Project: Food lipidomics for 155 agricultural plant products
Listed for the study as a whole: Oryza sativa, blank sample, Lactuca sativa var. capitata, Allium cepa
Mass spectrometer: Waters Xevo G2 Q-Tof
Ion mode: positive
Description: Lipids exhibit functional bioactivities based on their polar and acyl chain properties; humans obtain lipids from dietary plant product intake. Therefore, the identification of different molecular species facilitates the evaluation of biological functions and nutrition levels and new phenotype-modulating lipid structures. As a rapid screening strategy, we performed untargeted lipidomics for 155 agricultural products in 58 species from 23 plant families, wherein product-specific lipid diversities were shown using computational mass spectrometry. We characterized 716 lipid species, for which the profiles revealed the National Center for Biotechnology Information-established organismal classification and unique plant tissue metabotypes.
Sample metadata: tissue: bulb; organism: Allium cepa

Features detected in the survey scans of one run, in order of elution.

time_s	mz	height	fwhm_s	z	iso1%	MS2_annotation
14	365.106	3.8e4	5	1	12
15	203.053	1.4e5	5	1	8
15	381.080	1.8e4	5	1	14
15	180.087	1.0e4	5	-	-
15	127.040	1.0e4	5	-	-
15	145.050	8.9e3	5	1	8
15	118.087	3.6e3	5	-	-
15	198.098	3.4e3	5	-	-
15	163.060	3.2e3	5	-	-
15	325.113	1.7e3	5	-	-
17	188.071	6.1e3	6	-	-
17	359.022	4.1e3	5	-	-
17	132.102	3.4e3	6	-	-
17	361.035	1.7e3	5	-	-
18	130.050	6.3e3	6	-	-
18	147.077	4.8e3	6	-	-
18	504.055	1.3e3	10	-	-
18	145.034	1.1e3	8	-	-
20	131.053	1.6e4	7	1	5
20	275.020	6.4e3	9	-	-
20	415.054	4.1e3	7	-	-
20	251.022	3.0e3	8	-	-
20	373.009	2.7e3	7	-	-
20	253.038	2.2e3	7	-	-
20	363.057	1.6e3	10	-	-
20	535.026	1.3e3	8	1	27
20	115.076	1.2e3	10	-	-
20	355.000	1.1e3	8	-	-
21	113.043	1.9e4	9	1	7
21	163.025	1.0e4	9	-	-
21	161.010	2.3e3	8	-	-
21	413.036	1.9e3	10	-	-
21	357.013	1.8e3	6	-	-
21	341.032	1.2e3	11	-	-
21	233.013	1.2e3	13	-	-
21	115.059	1.1e3	9	-	-
21	165.020	1.0e3	9	-	-
21	360.935	1.0e3	7	-	-
21	236.035	9.8e2	9	-	-
21	143.000	9.8e2	8	-	-
23	145.015	1.5e4	8	1	8
23	235.028	1.0e4	9	-	-
23	205.072	6.4e3	6	1	11
23	129.038	6.3e3	10	1	8
23	282.995	5.5e3	8	1	20
23	122.994	4.9e3	8	-	-
23	136.956	2.2e3	7	1	9
23	101.043	2.0e3	9	-	-
23	174.971	1.8e3	8	1	10
23	147.031	1.2e3	9	-	-
23	473.110	1.1e3	8	-	-
24	323.026	6.4e3	8	1	14
24	285.010	5.8e3	10	-	-
24	397.043	4.0e3	9	-	-
24	179.003	2.8e3	7	-	-
24	395.030	2.5e3	9	-	-
24	237.046	1.4e3	6	-	-
25	111.028	1.1e3	8	-	-
26	104.983	1.5e3	9	-	-
26	165.041	1.0e3	8	-	-
27	194.997	4.8e3	11	-	-
27	316.982	3.3e3	8	-	-
28	165.043	1.2e3	2	-	-
28	311.947	1.3e3	4	-	-
28	429.016	9.8e2	7	-	-
28	154.966	1.5e3	9	-	-
28	203.058	1.2e3	2	1	19
28	237.043	1.1e3	4	-	-
29	309.950	1.2e3	3	-	-
29	430.938	1.1e3	3	-	-
29	307.031	2.0e3	12	1	13
29	196.998	1.2e3	6	-	-
29	318.979	1.0e3	3	-	-
29	176.987	6.8e3	8	-	-
30	267.001	1.7e3	4	-	-
30	307.035	2.3e3	3	-	-
33	249.207	1.1e3	5	-	-
33	307.027	1.5e3	2	-	-
34	156.982	1.1e3	7	-	-
34	357.013	2.7e3	7	1	25
36	269.201	2.4e3	8	-	-
40	267.000	1.5e3	8	-	-
40	267.003	1.6e3	3	1	10
44	298.973	1.2e3	7	-	-
44	176.989	1.0e3	2	-	-
46	269.199	2.2e3	3	-	-
47	227.064	1.0e3	5	-	-
47	267.186	2.9e3	7	-	-
47	388.982	1.0e3	5	-	-
48	190.958	1.2e3	6	-	-
48	268.192	1.3e3	6	-	-
48	136.956	1.3e3	8	-	-
49	466.928	1.1e3	4	-	-
50	342.928	1.0e3	6	-	-
50	288.289	1.0e3	5	-	-
52	267.000	2.2e3	17	1	14
52	145.014	1.2e3	2	-	-
53	464.923	9.9e2	2	-	-
53	466.928	1.1e3	3	-	-
54	288.287	1.1e3	5	-	-
60	294.205	9.8e2	4	-	-
66	388.983	1.3e3	5	-	-
67	298.972	1.9e3	9	-	-
68	267.001	2.9e3	8	-	-
73	298.974	1.4e3	4	-	-
74	304.287	1.4e3	4	-	-
74	316.285	6.5e3	7	1	22
76	279.159	2.1e3	6	1	10
76	205.086	1.2e3	6	-	-
77	149.024	6.3e3	6	-	-
80	322.273	1.0e3	7	-	-
80	342.300	5.6e3	6	1	27
81	340.285	3.3e3	6	-	-
84	149.932	1.2e3	10	-	-
86	330.300	2.5e3	6	-	-
87	147.932	1.0e3	2	-	-
87	536.915	1.2e3	9	-	-
89	316.285	7.8e3	6	1	21
90	318.300	2.4e4	6	1	20
90	298.274	2.7e3	6	-	-
90	280.265	1.8e3	6	-	-
93	504.353	1.4e3	5	1	33
97	330.299	1.1e3	5	1	19
100	344.315	3.7e4	5	1	19
100	342.300	2.6e4	6	1	25
100	324.290	9.3e3	5	1	21
100	306.278	2.4e3	6	1	19
100	289.254	1.9e3	5	-	-
102	368.314	3.4e3	4	-	-
103	302.306	9.7e2	4	-	-
106	330.302	2.1e3	3	-	-
106	545.350	1.8e3	5	-	-
106	487.296	5.6e3	4	1	35
107	504.323	1.2e4	4	1	35
109	318.301	1.2e3	6	-	-
109	356.315	1.9e3	5	-	-
112	318.291	1.3e3	3	-	-
114	344.315	1.4e4	5	1	20
114	345.317	2.8e3	3	-	-
117	147.936	1.0e3	2	-	-
119	147.932	1.0e3	2	-	-
120	346.332	3.0e3	5	1	25
123	370.332	1.9e4	4	1	25
123	356.315	1.1e3	5	-	-
126	358.332	3.1e3	4	-	-
128	352.323	1.2e3	4	-	-
129	566.381	2.0e5	4	1	32
129	184.073	1.3e3	5	-	-
130	588.365	1.9e3	4	1	30
135	384.347	4.9e3	6	1	24
137	315.252	4.5e4	4	1	18
137	241.180	4.7e3	4	-	-
138	301.240	2.4e3	6	-	-
140	190.955	1.1e3	5	-	-
143	580.400	1.0e3	4	1	49
144	326.305	1.0e3	3	-	-
147	567.384	1.2e3	2	-	-
149	353.262	1.1e3	4	-	-
149	271.275	1.0e3	6	-	-
153	190.956	1.1e3	3	-	-
153	520.204	1.0e3	4	-	-
153	400.380	1.3e3	3	-	-
153	520.195	1.2e3	3	-	-
154	522.204	1.1e3	3	-	-
160	170.132	9.7e2	2	-	-
162	228.195	3.3e3	3	-	-
162	566.377	1.2e3	4	1	21
165	328.324	1.1e3	3	-	-
165	380.318	9.8e2	2	-	-
166	328.320	1.2e3	3	-	-
167	147.932	1.0e3	11	-	-
167	380.313	1.4e3	4	1	17
170	171.148	1.1e3	1	-	-
170	244.191	1.0e3	3	-	-
170	228.196	3.2e3	3	-	-
173	438.360	1.9e3	6	-	-
174	420.352	9.9e2	3	-	-
175	310.311	1.0e3	2	1	33
176	310.308	1.4e3	2	-	-
182	438.359	1.1e3	3	-	-
183	190.957	9.7e2	10	-	-
186	450.348	1.5e3	8	1	23
186	798.566	1.0e3	9	-	-
187	391.283	1.5e5	5	1	29
187	149.022	4.9e4	5	1	7
187	167.033	2.4e4	5	1	6
187	279.158	2.3e4	5	1	18
187	209.080	7.9e3	5	1	12
187	413.266	6.5e3	5	-	-
187	803.544	5.6e3	5	-	-
187	798.584	4.2e3	6	1	77
187	261.148	3.6e3	4	-	-
187	429.238	2.8e3	6	-	-
187	450.357	2.3e3	6	-	-
187	168.040	1.4e3	8	-	-
188	369.351	2.0e3	5	-	-
188	191.070	1.3e3	7	-	-
190	371.315	3.0e3	4	1	18
190	395.364	3.1e3	4	1	32
190	592.462	1.7e3	5	-	-
191	438.353	9.7e2	9	-	-
195	580.456	2.2e3	3	1	34
195	585.413	3.2e3	3	-	-
195	383.366	4.6e3	3	1	27
195	581.456	1.0e3	3	-	-
196	586.418	1.0e3	3	-	-
196	147.931	9.8e2	30	-	-
197	188.955	1.0e3	2	-	-
199	321.316	1.4e3	4	-	-
200	338.340	4.6e4	3	1	26	C22H44NO+
200	675.675	4.6e3	3	1	52
201	498.359	1.1e3	4	-	-
201	676.687	1.1e3	5	-	-
203	420.346	4.3e3	7	1	20
203	615.410	1.1e3	5	-	-
204	397.382	4.1e4	4	1	31
204	594.472	2.7e4	4	-	-	C35H64NO6+
204	398.384	1.2e4	6	1	18
204	1175.869	4.1e3	5	1	66
204	599.428	4.2e3	7	1	45
204	596.470	1.4e3	5	-	-
204	596.495	1.1e3	5	-	-
205	419.318	1.8e3	4	-	-
206	190.958	9.9e2	6	-	-
207	392.289	1.1e3	5	-	-
207	1056.670	2.5e3	3	1	55
207	686.515	1.1e3	2	1	34
208	568.423	1.4e3	3	1	36
208	568.433	1.2e3	2	1	41
209	407.368	1.0e3	2	-	-
209	425.379	1.7e3	2	-	-
210	718.546	8.0e3	3	1	43
210	959.572	2.0e3	2	1	65
210	556.492	1.6e3	3	1	40
211	420.342	1.6e3	6	-	-
211	954.613	3.3e3	3	1	60
211	741.523	2.4e3	4	1	23
211	960.572	1.0e3	4	1	54
212	850.549	1.4e3	2	1	83
212	740.522	4.3e3	5	-	-
212	573.484	1.1e3	4	1	41
212	833.517	1.3e3	4	-	-
212	860.552	1.0e3	2	1	42
213	860.563	1.1e3	2	1	38
213	744.560	1.1e3	3	-	-
215	716.525	1.4e3	3	-	-
216	188.958	1.1e3	7	-	-
216	688.514	1.0e3	2	-	-
216	682.522	2.9e3	3	1	42
216	722.515	2.0e3	2	1	36
217	700.534	5.2e3	3	1	36
218	720.560	5.7e3	3	1	39
218	338.345	1.3e3	3	-	-
219	754.545	3.4e3	9	-	-
219	716.525	3.3e3	4	1	47
220	732.561	5.4e4	6	1	44	C40H77NO10 [M+H]+
220	570.507	1.1e4	6	1	37
220	754.540	2.6e3	6	-	-
220	1465.125	1.6e3	4	-	-
220	717.514	1.5e3	4	-	-
221	852.559	2.4e4	5	1	43	PI 34:2, C43H79O13P [M+NH4]+
221	835.532	2.2e4	5	1	50	C43H79O13P [M+H]+
221	575.502	2.1e4	5	1	37
221	742.538	1.7e4	6	1	49
221	956.633	1.5e4	5	-	-
221	958.635	2.3e3	4	-	-
221	340.357	2.2e3	5	-	-
221	306.278	1.3e3	4	-	-
223	730.543	1.2e4	8	-	-
225	746.578	3.2e3	9	-	-
226	714.550	5.9e4	6	1	45
226	697.542	1.3e4	6	-	-
226	734.578	1.2e4	7	1	41	C40H79NO10 [M+H]+
226	793.567	7.0e3	6	-	-
226	552.497	4.2e3	11	-	-
226	572.523	3.3e3	5	-	-
226	736.539	2.9e3	4	-	-
226	772.603	1.8e3	6	-	-
226	833.588	1.7e3	10	1	52
228	427.378	2.7e3	6	-	-
230	780.554	2.5e4	8	1	52	PC 36:5, C44H78NO8P [M+H]+
230	764.544	1.0e4	5	1	47	C40H79NO10P+
230	738.513	3.8e3	8	-	-
230	748.519	2.8e3	6	-	-
230	447.346	2.2e3	5	-	-
230	932.635	3.0e3	5	-	-
230	308.294	1.6e3	4	-	-
230	937.587	1.2e3	3	-	-
230	147.930	1.1e3	14	-	-
230	339.290	1.0e3	3	-	-
231	718.540	7.8e3	5	1	46
231	728.525	5.2e3	5	1	38
231	688.489	1.6e3	7	-	-
231	732.560	9.3e3	4	1	40
231	768.556	5.0e3	11	1	63
231	704.566	2.0e3	3	-	-
232	554.517	3.6e3	7	1	43
232	429.372	1.0e3	14	-	-
232	726.534	9.9e2	13	-	-
233	958.648	2.9e4	5	1	58
233	716.567	2.7e4	5	1	43	C40H77NO9 [M+H]+
233	963.603	4.6e3	5	1	58
233	554.512	4.0e3	7	1	39
234	854.577	1.4e4	6	1	39	C43H81O13P [M+NH4]+
234	577.518	1.3e4	11	1	40
234	837.549	1.3e4	4	1	40	C43H81O13P [M+H]+
234	774.563	1.1e3	7	-	-
234	802.600	1.1e3	6	-	-
236	800.578	3.6e3	5	1	41
236	391.288	1.9e3	12	-	-
237	756.554	1.5e4	10	1	43	PC 34:3, C42H78NO8P [M+H]+
237	800.599	1.4e3	10	-	-
237	759.558	1.4e3	11	-	-
238	794.578	1.7e4	5	1	47
238	714.512	4.2e3	8	-	-
238	804.560	1.3e3	14	-	-
239	715.506	2.2e3	7	-	-
241	782.568	3.4e5	9	1	50
241	740.522	1.1e5	6	1	49	PE 36:4, C41H74NO8P [M+H]+
241	744.553	1.2e4	10	1	44	C41H79NO8P+
241	702.507	5.8e3	7	-	-
241	1523.090	5.4e3	6	-	-
241	840.624	4.8e3	8	-	-
241	705.525	2.0e3	5	-	-
241	750.535	1.9e3	6	-	-
241	1470.071	1.9e3	8	-	-
241	1566.144	1.2e3	9	-	-
241	687.502	1.1e3	6	-	-
243	934.644	5.7e4	5	1	58
243	593.511	2.5e3	5	-	-
243	413.377	2.5e3	5	-	-
244	730.537	5.2e3	6	1	47
244	940.608	2.5e3	8	-	-
244	690.506	1.5e3	11	-	-
244	1496.092	1.1e3	8	-	-
246	770.568	1.9e4	8	1	51	C43H80NO8P [M+H]+
246	732.547	4.7e3	6	1	45
246	728.520	4.4e3	8	-	-
247	960.663	3.6e4	6	1	60
247	966.622	3.8e3	6	-	-
247	776.578	1.9e3	10	-	-
250	816.623	3.7e3	7	1	22
250	1518.144	1.7e3	10	-	-
250	575.492	1.6e3	12	-	-
252	758.567	3.6e5	11	1	46	C42H80NO8P [M+H]+
252	716.520	1.4e5	7	1	47
252	796.590	1.8e4	5	1	55
252	1474.086	8.8e3	7	1	81
254	1542.144	6.6e3	9	1	94
254	1500.098	5.7e3	7	1	96
256	784.582	5.4e5	9	1	48
256	742.536	9.7e4	8	1	50	PE 36:3, C41H76NO8P [M+H]+
256	1568.157	8.7e3	9	-	-
256	1527.118	6.9e3	6	1	63
256	705.524	1.9e3	14	-	-
256	1571.171	1.8e3	8	-	-
256	759.457	1.0e3	14	-	-
258	936.661	7.6e4	6	1	55
258	746.568	1.3e4	11	1	48
258	941.614	5.1e3	6	-	-
258	842.632	3.9e3	11	1	52
258	706.535	3.6e3	11	1	26
258	577.516	2.8e3	9	-	-
258	757.578	1.8e3	9	-	-
258	784.398	1.4e3	11	-	-
260	732.549	2.9e3	5	-	-
260	578.521	1.9e3	7	-	-
260	795.572	9.8e2	8	-	-
262	962.678	3.2e4	6	1	49
262	730.538	4.6e3	12	1	35
263	772.585	2.3e4	10	1	43	C43H83NO8P+
263	967.633	4.1e3	8	1	74
264	734.567	1.5e3	6	1	32
266	798.596	1.4e3	13	1	64
268	760.583	4.0e5	10	1	47	C42H82NO8P [M+H]+
268	718.536	9.0e4	6	1	43	PE 34:1, C39H76NO8P [M+H]+
268	1478.117	7.4e3	4	-	-
268	818.632	3.7e3	9	1	55
268	761.484	1.6e3	15	-	-
268	1545.174	1.2e3	8	-	-
268	1502.112	1.1e3	8	-	-
269	1520.161	6.2e3	6	1	72
269	1479.139	2.4e3	10	-	-
271	1546.161	4.0e3	6	1	66
271	1504.129	1.6e3	5	-	-
271	760.432	1.4e3	11	-	-
272	744.555	1.1e4	7	1	43
273	786.600	1.7e5	10	1	50	PC 36:2, C44H84NO8P [M+H]+
273	632.527	3.2e3	6	1	27
273	844.648	1.5e3	8	-	-
273	1572.169	1.2e3	7	-	-
275	808.581	1.8e3	10	-	-
275	786.435	1.2e3	7	-	-
279	537.535	1.1e4	5	1	35
279	770.574	3.1e3	9	-	-
279	783.578	1.8e3	17	-	-
281	774.605	5.3e3	11	-	-
281	595.583	1.0e3	5	-	-
282	812.617	4.4e3	10	1	56
285	762.595	3.6e3	7	-	-
